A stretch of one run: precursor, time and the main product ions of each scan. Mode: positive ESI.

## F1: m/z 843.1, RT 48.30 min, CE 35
| M/Z | Relative |
| --- | --- |
| 243.8 | 11 |
| 309.8 | 8 |
| 323.6 | 10 |
| 623.3 | 11 |
| 635.5 | 7 |
| 645.4 | 15 |
| 662.0 | 20 |
| 663.3 | 9 |
| 696.2 | 49 |
| 776.9 | 18 |
| 780.1 | 7 |
| 798.1 | 100 |
| 799.1 | 11 |
| 804.8 | 23 |
| 818.8 | 19 |
| 824.4 | 14 |
| 825.3 | 17 |
| 826.0 | 13 |

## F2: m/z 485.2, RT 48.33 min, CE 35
| M/Z | Relative |
| --- | --- |
| 173.2 | 10 |
| 201.2 | 20 |
| 219.2 | 32 |
| 237.0 | 21 |
| 257.2 | 14 |
| 290.0 | 11 |
| 303.1 | 12 |
| 321.1 | 10 |
| 334.3 | 9 |
| 354.2 | 9 |
| 384.1 | 11 |
| 385.2 | 31 |
| 387.2 | 12 |
| 405.3 | 9 |
| 466.5 | 12 |
| 467.1 | 100 |
| 468.3 | 13 |
| 476.1 | 24 |

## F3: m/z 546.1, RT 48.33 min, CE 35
| M/Z | Relative |
| --- | --- |
| 163.0 | 6 |
| 169.0 | 4 |
| 180.9 | 6 |
| 313.1 | 3 |
| 349.1 | 100 |
| 365.4 | 3 |
| 511.0 | 4 |
| 527.9 | 6 |

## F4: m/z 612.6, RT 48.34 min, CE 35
| M/Z | Relative |
| --- | --- |
| 218.3 | 24 |
| 306.2 | 19 |
| 310.1 | 43 |
| 341.2 | 21 |
| 342.1 | 45 |
| 353.2 | 22 |
| 424.7 | 22 |
| 458.9 | 36 |
| 465.4 | 26 |
| 514.0 | 34 |
| 536.1 | 34 |
| 543.0 | 19 |
| 564.8 | 18 |
| 568.0 | 18 |
| 571.3 | 21 |
| 594.1 | 100 |
| 594.9 | 58 |
| 596.4 | 19 |

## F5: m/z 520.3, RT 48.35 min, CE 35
| M/Z | Relative |
| --- | --- |
| 347.2 | 22 |
| 364.2 | 19 |
| 365.2 | 61 |
| 380.9 | 26 |
| 414.2 | 20 |
| 432.9 | 34 |
| 440.3 | 19 |
| 445.2 | 18 |
| 474.2 | 16 |
| 475.7 | 34 |
| 477.1 | 37 |
| 480.9 | 27 |
| 484.2 | 32 |
| 492.2 | 28 |
| 502.1 | 100 |
| 503.2 | 58 |
| 511.3 | 57 |
| 514.0 | 48 |

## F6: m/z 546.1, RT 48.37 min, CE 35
| M/Z | Relative |
| --- | --- |
| 163.0 | 10 |
| 169.0 | 4 |
| 181.0 | 7 |
| 349.0 | 100 |

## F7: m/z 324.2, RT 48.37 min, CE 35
| M/Z | Relative |
| --- | --- |
| 268.2 | 100 |

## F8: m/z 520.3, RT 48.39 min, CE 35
| M/Z | Relative |
| --- | --- |
| 285.3 | 24 |
| 347.3 | 17 |
| 354.9 | 12 |
| 365.2 | 15 |
| 373.3 | 11 |
| 383.5 | 12 |
| 387.8 | 18 |
| 423.4 | 15 |
| 432.4 | 20 |
| 437.4 | 15 |
| 458.9 | 12 |
| 463.2 | 13 |
| 477.4 | 34 |
| 483.9 | 11 |
| 484.9 | 24 |
| 490.6 | 16 |
| 502.3 | 100 |
| 503.2 | 28 |

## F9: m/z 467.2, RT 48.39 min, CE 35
| M/Z | Relative |
| --- | --- |
| 159.1 | 24 |
| 199.0 | 23 |
| 201.1 | 58 |
| 203.1 | 14 |
| 219.2 | 32 |
| 261.1 | 12 |
| 309.2 | 33 |
| 309.9 | 8 |
| 345.1 | 7 |
| 376.7 | 9 |
| 383.2 | 6 |
| 388.3 | 7 |
| 402.5 | 11 |
| 421.3 | 13 |
| 423.3 | 10 |
| 428.2 | 8 |
| 431.3 | 13 |
| 449.0 | 100 |

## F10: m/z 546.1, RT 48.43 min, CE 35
| M/Z | Relative |
| --- | --- |
| 163.0 | 4 |
| 168.9 | 4 |
| 349.0 | 100 |

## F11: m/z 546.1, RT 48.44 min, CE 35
| M/Z | Relative |
| --- | --- |
| 163.0 | 6 |
| 169.0 | 4 |
| 349.0 | 97 |
| 350.1 | 100 |
| 511.0 | 3 |

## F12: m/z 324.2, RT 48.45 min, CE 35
| M/Z | Relative |
| --- | --- |
| 212.1 | 4 |
| 268.1 | 100 |

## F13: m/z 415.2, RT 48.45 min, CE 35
| M/Z | Relative |
| --- | --- |
| 131.0 | 6 |
| 149.1 | 4 |
| 167.1 | 5 |
| 182.7 | 4 |
| 275.2 | 5 |
| 301.4 | 9 |
| 333.4 | 5 |
| 336.4 | 3 |
| 338.2 | 4 |
| 341.1 | 6 |
| 351.2 | 4 |
| 369.2 | 4 |
| 371.3 | 5 |
| 374.0 | 3 |
| 379.1 | 28 |
| 397.1 | 100 |
| 397.8 | 5 |
| 405.7 | 4 |

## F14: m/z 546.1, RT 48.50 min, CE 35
| M/Z | Relative |
| --- | --- |
| 163.0 | 4 |
| 349.0 | 100 |
| 350.1 | 51 |

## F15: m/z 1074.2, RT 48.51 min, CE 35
| M/Z | Relative |
| --- | --- |
| 349.0 | 34 |
| 594.3 | 42 |
| 724.2 | 48 |
| 838.7 | 42 |
| 922.4 | 23 |
| 927.9 | 69 |
| 1041.7 | 62 |
| 1042.3 | 19 |
| 1046.6 | 100 |
| 1056.6 | 47 |
| 1074.0 | 33 |

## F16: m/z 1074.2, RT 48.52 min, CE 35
| M/Z | Relative |
| --- | --- |
| 316.2 | 13 |
| 774.0 | 44 |
| 785.9 | 32 |
| 812.8 | 37 |
| 855.0 | 10 |
| 860.6 | 36 |
| 931.5 | 26 |
| 939.3 | 27 |
| 969.6 | 61 |
| 970.4 | 28 |
| 973.9 | 100 |
| 1021.1 | 79 |
| 1023.9 | 12 |
| 1030.5 | 74 |

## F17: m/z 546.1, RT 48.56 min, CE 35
| M/Z | Relative |
| --- | --- |
| 163.0 | 3 |
| 348.9 | 100 |
| 350.0 | 24 |

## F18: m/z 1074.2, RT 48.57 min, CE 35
| M/Z | Relative |
| --- | --- |
| 319.2 | 53 |
| 811.4 | 100 |
| 841.9 | 20 |
| 1051.6 | 34 |
| 1055.5 | 20 |

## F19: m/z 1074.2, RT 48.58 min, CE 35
| M/Z | Relative |
| --- | --- |
| 423.3 | 69 |
| 645.1 | 14 |
| 696.8 | 34 |
| 784.5 | 15 |
| 793.5 | 34 |
| 912.3 | 58 |
| 931.5 | 56 |
| 960.6 | 41 |
| 969.9 | 49 |
| 977.1 | 16 |
| 1001.4 | 100 |
| 1031.6 | 30 |
| 1032.5 | 38 |
| 1034.9 | 21 |

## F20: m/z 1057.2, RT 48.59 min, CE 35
| M/Z | Relative |
| --- | --- |
| 960.8 | 13 |
| 968.6 | 100 |
| 1017.0 | 13 |
| 1038.4 | 15 |

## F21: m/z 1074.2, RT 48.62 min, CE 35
| M/Z | Relative |
| --- | --- |
| 586.7 | 100 |
| 748.9 | 29 |

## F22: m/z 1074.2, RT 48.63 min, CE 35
| M/Z | Relative |
| --- | --- |
| 349.0 | 39 |
| 549.3 | 21 |
| 676.5 | 36 |
| 696.9 | 14 |
| 801.6 | 39 |
| 810.7 | 21 |
| 843.0 | 11 |
| 891.5 | 41 |
| 907.3 | 26 |
| 994.4 | 26 |
| 1025.5 | 100 |
| 1030.8 | 18 |
| 1054.4 | 38 |

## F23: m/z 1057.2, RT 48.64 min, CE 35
| M/Z | Relative |
| --- | --- |
| 363.2 | 66 |
| 408.2 | 52 |
| 453.1 | 39 |
| 685.4 | 61 |
| 832.5 | 100 |
| 916.9 | 100 |
| 1057.4 | 70 |

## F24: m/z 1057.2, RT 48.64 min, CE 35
| M/Z | Relative |
| --- | --- |
| 468.4 | 17 |
| 609.0 | 11 |
| 630.5 | 62 |
| 644.6 | 6 |
| 861.5 | 16 |
| 906.8 | 100 |

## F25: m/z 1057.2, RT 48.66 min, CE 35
| M/Z | Relative |
| --- | --- |
| 636.2 | 71 |
| 686.4 | 55 |
| 693.2 | 88 |
| 778.5 | 37 |
| 847.2 | 65 |
| 876.3 | 36 |
| 895.0 | 100 |
| 1015.3 | 84 |
| 1038.6 | 25 |

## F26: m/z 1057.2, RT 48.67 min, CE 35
| M/Z | Relative |
| --- | --- |
| 453.2 | 36 |
| 753.9 | 95 |
| 896.7 | 83 |
| 997.9 | 69 |
| 1003.0 | 100 |
| 1039.6 | 19 |
| 1049.0 | 89 |

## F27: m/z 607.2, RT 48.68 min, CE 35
| M/Z | Relative |
| --- | --- |
| 187.0 | 44 |
| 242.4 | 26 |
| 276.2 | 44 |
| 341.0 | 74 |
| 343.3 | 48 |
| 368.9 | 30 |
| 373.1 | 31 |
| 382.4 | 66 |
| 397.2 | 44 |
| 512.8 | 73 |
| 514.0 | 63 |
| 545.2 | 25 |
| 566.1 | 27 |
| 570.5 | 58 |
| 571.2 | 100 |
| 577.5 | 29 |
| 589.0 | 91 |
| 598.0 | 99 |

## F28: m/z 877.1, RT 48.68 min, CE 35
| M/Z | Relative |
| --- | --- |
| 246.2 | 32 |
| 309.3 | 27 |
| 405.5 | 23 |
| 421.2 | 61 |
| 566.2 | 48 |
| 612.9 | 26 |
| 618.0 | 20 |
| 619.2 | 81 |
| 643.5 | 29 |
| 691.0 | 82 |
| 706.2 | 33 |
| 744.6 | 100 |
| 745.9 | 22 |
| 747.5 | 38 |
| 756.5 | 73 |
| 831.9 | 61 |
| 840.5 | 68 |
| 858.3 | 79 |

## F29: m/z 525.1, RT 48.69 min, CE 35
| M/Z | Relative |
| --- | --- |
| 163.1 | 77 |
| 226.9 | 8 |
| 245.0 | 30 |
| 255.1 | 26 |
| 257.1 | 12 |
| 272.9 | 32 |
| 301.2 | 9 |
| 303.2 | 7 |
| 318.9 | 7 |
| 345.0 | 56 |
| 347.1 | 16 |
| 367.1 | 13 |
| 453.2 | 100 |
| 481.2 | 10 |
| 483.1 | 16 |
| 497.0 | 32 |
| 506.4 | 12 |
| 507.1 | 17 |

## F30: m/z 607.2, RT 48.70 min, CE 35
| M/Z | Relative |
| --- | --- |
| 242.2 | 43 |
| 311.9 | 27 |
| 323.2 | 50 |
| 333.3 | 22 |
| 342.3 | 53 |
| 349.3 | 38 |
| 365.1 | 26 |
| 396.7 | 34 |
| 401.2 | 60 |
| 404.1 | 29 |
| 477.4 | 26 |
| 532.4 | 33 |
| 535.5 | 40 |
| 559.3 | 25 |
| 563.9 | 30 |
| 588.3 | 88 |
| 589.1 | 100 |
| 589.7 | 59 |

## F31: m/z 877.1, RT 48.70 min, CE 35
| M/Z | Relative |
| --- | --- |
| 285.4 | 21 |
| 337.1 | 61 |
| 350.4 | 100 |
| 378.4 | 24 |
| 612.0 | 14 |
| 695.2 | 44 |
| 696.2 | 75 |
| 697.0 | 74 |
| 745.2 | 20 |
| 747.3 | 81 |
| 756.3 | 20 |
| 806.0 | 31 |
| 833.5 | 71 |

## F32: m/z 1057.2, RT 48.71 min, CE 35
| M/Z | Relative |
| --- | --- |
| 451.2 | 58 |
| 815.2 | 43 |
| 886.2 | 100 |
| 917.8 | 59 |

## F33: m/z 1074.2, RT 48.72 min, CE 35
| M/Z | Relative |
| --- | --- |
| 545.1 | 97 |
| 629.7 | 47 |
| 828.6 | 50 |
| 1031.9 | 100 |
| 1033.7 | 44 |

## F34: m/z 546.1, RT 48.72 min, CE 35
| M/Z | Relative |
| --- | --- |
| 163.0 | 18 |
| 168.9 | 4 |
| 349.0 | 39 |
| 350.0 | 58 |
| 351.0 | 100 |

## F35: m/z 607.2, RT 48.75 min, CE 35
| M/Z | Relative |
| --- | --- |
| 192.1 | 11 |
| 271.2 | 12 |
| 318.9 | 16 |
| 341.0 | 23 |
| 348.8 | 9 |
| 357.4 | 32 |
| 364.7 | 12 |
| 391.4 | 21 |
| 399.1 | 8 |
| 475.6 | 9 |
| 476.4 | 15 |
| 488.9 | 10 |
| 523.3 | 11 |
| 553.1 | 11 |
| 562.3 | 10 |
| 571.3 | 29 |
| 577.0 | 15 |
| 589.0 | 100 |

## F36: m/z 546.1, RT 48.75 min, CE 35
| M/Z | Relative |
| --- | --- |
| 163.0 | 21 |
| 168.9 | 3 |
| 349.0 | 32 |
| 350.0 | 58 |
| 351.1 | 100 |

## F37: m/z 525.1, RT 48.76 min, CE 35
| M/Z | Relative |
| --- | --- |
| 163.0 | 97 |
| 241.0 | 9 |
| 244.9 | 19 |
| 254.9 | 21 |
| 257.2 | 12 |
| 271.1 | 8 |
| 273.1 | 27 |
| 291.3 | 9 |
| 300.8 | 11 |
| 345.1 | 71 |
| 347.0 | 11 |
| 367.0 | 21 |
| 427.2 | 10 |
| 453.1 | 100 |
| 481.3 | 10 |
| 483.0 | 24 |
| 497.0 | 46 |
| 507.1 | 18 |

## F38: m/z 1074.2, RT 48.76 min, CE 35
| M/Z | Relative |
| --- | --- |
| 855.3 | 100 |
| 1008.4 | 10 |
| 1049.2 | 83 |
| 1057.9 | 69 |

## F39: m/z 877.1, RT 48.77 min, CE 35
| M/Z | Relative |
| --- | --- |
| 265.9 | 59 |
| 313.3 | 60 |
| 349.2 | 70 |
| 351.0 | 25 |
| 388.6 | 36 |
| 421.5 | 56 |
| 437.3 | 23 |
| 438.0 | 71 |
| 656.1 | 100 |
| 668.5 | 28 |
| 679.2 | 52 |
| 701.3 | 33 |
| 747.2 | 71 |
| 775.7 | 66 |
| 801.2 | 50 |
| 858.2 | 87 |
| 859.5 | 22 |

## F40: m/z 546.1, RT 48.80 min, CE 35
| M/Z | Relative |
| --- | --- |
| 349.0 | 100 |

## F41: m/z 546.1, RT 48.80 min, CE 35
| M/Z | Relative |
| --- | --- |
| 163.0 | 19 |
| 169.0 | 5 |
| 169.9 | 3 |
| 348.9 | 37 |
| 350.0 | 72 |
| 351.1 | 100 |

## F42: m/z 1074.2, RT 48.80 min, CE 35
| M/Z | Relative |
| --- | --- |
| 534.3 | 100 |

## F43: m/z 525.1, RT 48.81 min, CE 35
| M/Z | Relative |
| --- | --- |
| 162.9 | 93 |
| 199.0 | 9 |
| 217.0 | 9 |
| 245.1 | 12 |
| 254.9 | 16 |
| 271.0 | 10 |
| 273.1 | 25 |
| 285.0 | 9 |
| 301.1 | 9 |
| 345.1 | 37 |
| 347.0 | 13 |
| 367.1 | 14 |
| 453.2 | 100 |
| 481.2 | 31 |
| 483.2 | 30 |
| 497.1 | 53 |
| 506.6 | 14 |
| 507.2 | 16 |

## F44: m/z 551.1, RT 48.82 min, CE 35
| M/Z | Relative |
| --- | --- |
| 389.1 | 100 |

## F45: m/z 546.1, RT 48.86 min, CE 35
| M/Z | Relative |
| --- | --- |
| 349.0 | 100 |

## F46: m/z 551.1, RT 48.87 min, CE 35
| M/Z | Relative |
| --- | --- |
| 227.0 | 4 |
| 389.0 | 100 |

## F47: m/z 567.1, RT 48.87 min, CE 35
| M/Z | Relative |
| --- | --- |
| 227.1 | 6 |
| 237.0 | 3 |
| 273.1 | 6 |
| 364.3 | 5 |
| 379.0 | 3 |
| 386.8 | 21 |
| 405.1 | 100 |
| 409.3 | 3 |
| 463.1 | 7 |
| 467.4 | 9 |
| 495.2 | 6 |
| 505.2 | 3 |
| 513.2 | 4 |
| 532.0 | 5 |
| 537.3 | 10 |
| 548.2 | 14 |
| 549.1 | 19 |
| 558.3 | 4 |

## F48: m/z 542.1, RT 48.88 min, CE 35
| M/Z | Relative |
| --- | --- |
| 162.9 | 73 |
| 213.0 | 12 |
| 217.0 | 8 |
| 226.9 | 8 |
| 240.9 | 9 |
| 245.0 | 29 |
| 255.1 | 13 |
| 257.0 | 7 |
| 273.0 | 17 |
| 285.0 | 11 |
| 291.0 | 16 |
| 344.9 | 18 |
| 347.0 | 100 |
| 453.1 | 28 |
| 497.0 | 26 |
| 507.1 | 12 |
| 523.2 | 8 |
| 525.1 | 18 |

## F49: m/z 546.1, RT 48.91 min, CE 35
| M/Z | Relative |
| --- | --- |
| 349.0 | 100 |

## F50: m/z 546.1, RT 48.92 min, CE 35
| M/Z | Relative |
| --- | --- |
| 349.0 | 100 |
| 350.0 | 34 |

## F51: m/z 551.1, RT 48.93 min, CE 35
| M/Z | Relative |
| --- | --- |
| 389.1 | 100 |

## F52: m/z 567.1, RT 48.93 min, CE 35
| M/Z | Relative |
| --- | --- |
| 175.2 | 5 |
| 255.2 | 4 |
| 259.1 | 6 |
| 387.0 | 6 |
| 405.1 | 100 |
| 409.3 | 3 |
| 437.2 | 6 |
| 483.5 | 6 |
| 505.2 | 11 |
| 512.0 | 4 |
| 531.4 | 5 |
| 543.8 | 7 |
| 548.0 | 6 |
| 552.3 | 7 |
| 557.9 | 4 |

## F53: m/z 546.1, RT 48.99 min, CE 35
| M/Z | Relative |
| --- | --- |
| 348.9 | 100 |
| 350.1 | 47 |

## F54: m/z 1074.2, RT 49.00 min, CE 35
| M/Z | Relative |
| --- | --- |
| 375.2 | 9 |
| 453.5 | 10 |
| 593.3 | 18 |
| 603.6 | 5 |
| 793.4 | 21 |
| 853.7 | 18 |
| 861.3 | 14 |
| 898.3 | 7 |
| 907.3 | 33 |
| 930.2 | 9 |
| 976.7 | 11 |
| 1029.4 | 6 |
| 1030.6 | 4 |
| 1047.2 | 100 |

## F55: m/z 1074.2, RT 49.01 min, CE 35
| M/Z | Relative |
| --- | --- |
| 319.3 | 31 |
| 540.2 | 100 |
| 636.3 | 34 |
| 892.1 | 8 |
| 997.2 | 49 |
| 1025.3 | 60 |
| 1027.2 | 27 |

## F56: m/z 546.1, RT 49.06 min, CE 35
| M/Z | Relative |
| --- | --- |
| 169.0 | 3 |
| 349.0 | 88 |
| 350.1 | 100 |
| 529.1 | 4 |

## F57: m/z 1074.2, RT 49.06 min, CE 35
| M/Z | Relative |
| --- | --- |
| 428.0 | 34 |
| 672.3 | 33 |
| 831.1 | 61 |
| 879.1 | 92 |
| 1000.8 | 100 |
| 1030.2 | 88 |
| 1055.6 | 34 |
| 1056.5 | 75 |
| 1064.7 | 11 |

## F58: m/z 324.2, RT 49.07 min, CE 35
| M/Z | Relative |
| --- | --- |
| 212.1 | 3 |
| 268.1 | 100 |

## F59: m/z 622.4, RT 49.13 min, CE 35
| M/Z | Relative |
| --- | --- |
| 227.0 | 15 |
| 265.2 | 4 |
| 283.2 | 78 |
| 311.9 | 18 |
| 340.1 | 100 |
| 396.3 | 13 |
| 422.1 | 3 |
| 453.1 | 45 |
| 509.5 | 11 |
| 578.0 | 4 |
| 581.0 | 6 |
| 590.3 | 28 |
| 593.2 | 3 |
| 595.2 | 5 |
| 604.3 | 12 |

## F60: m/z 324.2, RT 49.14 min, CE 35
| M/Z | Relative |
| --- | --- |
| 212.1 | 4 |
| 268.1 | 100 |

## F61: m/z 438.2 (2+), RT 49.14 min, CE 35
| M/Z | Relative |
| --- | --- |
| 144.9 | 43 |
| 199.1 | 4 |
| 274.2 | 29 |
| 308.1 | 5 |
| 355.6 | 33 |
| 364.6 | 47 |
| 373.6 | 8 |
| 391.7 | 12 |
| 400.6 | 4 |
| 403.4 | 5 |
| 419.5 | 5 |
| 420.3 | 24 |
| 421.3 | 6 |
| 429.2 | 100 |
| 455.3 | 24 |
| 532.4 | 4 |
| 566.2 | 32 |
| 584.2 | 47 |

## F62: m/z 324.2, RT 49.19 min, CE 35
| M/Z | Relative |
| --- | --- |
| 212.1 | 4 |
| 268.1 | 100 |

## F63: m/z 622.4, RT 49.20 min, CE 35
| M/Z | Relative |
| --- | --- |
| 227.1 | 17 |
| 235.1 | 6 |
| 251.1 | 15 |
| 265.3 | 7 |
| 283.1 | 93 |
| 312.1 | 27 |
| 329.0 | 5 |
| 340.1 | 100 |
| 396.2 | 15 |
| 403.3 | 12 |
| 424.7 | 5 |
| 453.1 | 58 |
| 457.1 | 4 |
| 509.2 | 7 |
| 590.2 | 29 |
| 598.7 | 4 |
| 604.4 | 16 |
| 613.0 | 5 |

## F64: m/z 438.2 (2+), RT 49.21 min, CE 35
| M/Z | Relative |
| --- | --- |
| 145.0 | 55 |
| 179.0 | 5 |
| 274.1 | 25 |
| 308.1 | 7 |
| 313.2 | 8 |
| 355.6 | 27 |
| 364.7 | 65 |
| 373.3 | 20 |
| 391.7 | 12 |
| 419.3 | 9 |
| 420.3 | 34 |
| 429.1 | 100 |
| 429.8 | 6 |
| 455.2 | 22 |
| 509.3 | 4 |
| 565.6 | 5 |
| 566.2 | 29 |
| 584.2 | 44 |

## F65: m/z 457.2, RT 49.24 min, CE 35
| M/Z | Relative |
| --- | --- |
| 149.1 | 4 |
| 151.1 | 10 |
| 165.0 | 7 |
| 192.9 | 4 |
| 209.2 | 100 |
| 413.2 | 11 |
| 421.1 | 3 |
| 439.1 | 19 |

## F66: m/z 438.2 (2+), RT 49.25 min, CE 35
| M/Z | Relative |
| --- | --- |
| 144.9 | 28 |
| 274.0 | 23 |
| 277.2 | 5 |
| 308.2 | 6 |
| 355.5 | 14 |
| 364.6 | 33 |
| 373.7 | 5 |
| 391.6 | 11 |
| 392.3 | 7 |
| 419.4 | 6 |
| 420.3 | 23 |
| 421.3 | 5 |
| 429.1 | 100 |
| 429.9 | 6 |
| 455.3 | 18 |
| 566.1 | 21 |
| 567.3 | 7 |
| 584.2 | 36 |

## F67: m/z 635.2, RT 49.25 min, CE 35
| M/Z | Relative |
| --- | --- |
| 337.2 | 8 |
| 357.1 | 21 |
| 369.2 | 4 |
| 387.2 | 100 |
| 573.2 | 4 |
| 587.0 | 3 |
| 604.8 | 12 |
| 616.9 | 7 |

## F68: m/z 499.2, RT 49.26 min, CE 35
| M/Z | Relative |
| --- | --- |
| 409.2 | 4 |
| 427.2 | 3 |
| 437.2 | 6 |
| 453.2 | 5 |
| 455.2 | 30 |
| 456.3 | 4 |
| 463.3 | 4 |
| 481.2 | 100 |
| 482.3 | 27 |

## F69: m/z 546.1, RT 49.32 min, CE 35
| M/Z | Relative |
| --- | --- |
| 349.0 | 100 |

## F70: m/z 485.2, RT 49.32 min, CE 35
| M/Z | Relative |
| --- | --- |
| 237.2 | 22 |
| 292.5 | 10 |
| 363.3 | 11 |
| 364.0 | 24 |
| 365.3 | 16 |
| 382.0 | 13 |
| 394.7 | 21 |
| 399.5 | 28 |
| 415.3 | 13 |
| 421.5 | 17 |
| 423.6 | 22 |
| 426.5 | 13 |
| 436.8 | 13 |
| 441.2 | 36 |
| 445.1 | 35 |
| 449.2 | 21 |
| 467.2 | 100 |
| 468.1 | 17 |

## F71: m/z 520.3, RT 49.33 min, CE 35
| M/Z | Relative |
| --- | --- |
| 183.2 | 19 |
| 237.2 | 39 |
| 252.2 | 25 |
| 254.2 | 28 |
| 255.2 | 21 |
| 296.7 | 20 |
| 343.0 | 39 |
| 439.4 | 25 |
| 447.6 | 19 |
| 448.4 | 43 |
| 466.6 | 25 |
| 470.3 | 19 |
| 474.5 | 32 |
| 482.0 | 36 |
| 485.1 | 24 |
| 490.1 | 43 |
| 502.3 | 100 |
| 503.2 | 83 |

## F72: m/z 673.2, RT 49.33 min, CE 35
| M/Z | Relative |
| --- | --- |
| 339.1 | 9 |
| 412.2 | 7 |
| 413.6 | 9 |
| 429.1 | 8 |
| 433.4 | 7 |
| 465.3 | 7 |
| 467.3 | 24 |
| 527.0 | 42 |
| 547.1 | 12 |
| 564.3 | 8 |
| 574.4 | 26 |
| 584.4 | 12 |
| 593.7 | 17 |
| 600.4 | 10 |
| 629.2 | 100 |
| 630.3 | 14 |
| 651.0 | 10 |
| 655.2 | 49 |

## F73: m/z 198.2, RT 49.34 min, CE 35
| M/Z | Relative |
| --- | --- |
| 66.9 | 19 |
| 68.9 | 47 |
| 71.9 | 22 |
| 78.9 | 17 |
| 80.9 | 60 |
| 82.9 | 100 |
| 92.9 | 39 |
| 94.9 | 38 |
| 97.0 | 97 |
| 100.0 | 31 |
| 107.0 | 48 |
| 109.0 | 17 |
| 110.9 | 37 |
| 113.9 | 28 |
| 121.0 | 41 |
| 128.0 | 29 |
| 156.0 | 19 |
| 180.1 | 33 |

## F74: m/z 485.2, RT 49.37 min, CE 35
| M/Z | Relative |
| --- | --- |
| 201.3 | 12 |
| 302.0 | 13 |
| 323.2 | 12 |
| 364.3 | 11 |
| 367.4 | 15 |
| 381.1 | 13 |
| 396.4 | 16 |
| 402.2 | 12 |
| 420.6 | 13 |
| 425.2 | 24 |
| 436.9 | 13 |
| 443.7 | 11 |
| 448.9 | 19 |
| 450.3 | 19 |
| 451.1 | 17 |
| 460.8 | 19 |
| 467.1 | 100 |
| 468.1 | 22 |

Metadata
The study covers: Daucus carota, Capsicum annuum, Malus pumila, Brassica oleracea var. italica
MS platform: LTQ-FT (Thermo Fisher Scientific)
This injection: organism: Daucus carota; isolate: KDRI2022_SE62_KP003; tissue: root
Title: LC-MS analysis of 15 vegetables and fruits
